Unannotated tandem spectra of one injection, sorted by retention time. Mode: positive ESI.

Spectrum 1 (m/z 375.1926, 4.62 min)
major (over 15%): 187.0848 197.0705 261.0882 262.0888 375.1908
minor (up to 15%): 215.0714 225.0718 243.0759 261.0505 368.4131

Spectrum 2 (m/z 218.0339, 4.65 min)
major (over 15%): 75.0419 98.9769 123.1136 140.0041 158.9966 159.0376 164.0667 171.0977 177.0112 214.9635

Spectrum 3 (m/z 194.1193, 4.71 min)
major (over 15%): 98.9762 135.0430 145.9914 153.9792 169.9481 194.1178
minor (up to 15%): 83.0219 130.9621 162.0682 171.9900

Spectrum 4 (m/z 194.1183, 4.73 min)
major (over 15%): 135.0444 151.0503 194.1201
minor (up to 15%): 132.0946 133.0899 134.9574 157.0041 161.0690 170.0437 171.0555

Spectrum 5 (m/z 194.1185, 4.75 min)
major (over 15%): 98.9734 135.0475 157.9941 194.1190
minor (up to 15%): 115.9699 128.0605 150.9321 151.1107 153.9121 167.9778

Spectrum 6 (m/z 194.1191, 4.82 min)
major (over 15%): 194.1189
minor (up to 15%): 83.0237 110.9771 123.0565 135.0431 144.0692 150.9774 167.1055 188.9653 189.9992

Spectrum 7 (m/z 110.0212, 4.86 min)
major (over 15%): 77.9979 86.0160 87.0040 96.0098 99.0182 99.9503 107.0183 108.0209

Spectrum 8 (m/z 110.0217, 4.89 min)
major (over 15%): 87.0015 96.0106 99.0136 99.9516

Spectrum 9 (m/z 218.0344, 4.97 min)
major (over 15%): 96.0183 121.0684 148.0470 160.0096 177.0035 193.0000 194.9800 195.0148 195.0354 201.1154

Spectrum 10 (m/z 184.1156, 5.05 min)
major (over 15%): 97.9668 139.9989 141.9583 143.0877 161.0986 163.1149 184.1164
minor (up to 15%): 81.0675 148.0571 160.9752

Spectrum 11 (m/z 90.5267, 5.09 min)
major (over 15%): 87.0048 88.0236
minor (up to 15%): 78.0000

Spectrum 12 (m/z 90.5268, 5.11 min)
major (over 15%): 78.0005 87.0060
minor (up to 15%): 82.9956 87.0370 88.0227

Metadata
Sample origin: Mus musculus
Mass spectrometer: maXis
This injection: health: autism spectrum disorder model
Project: CalTech murine model autism study 1st set
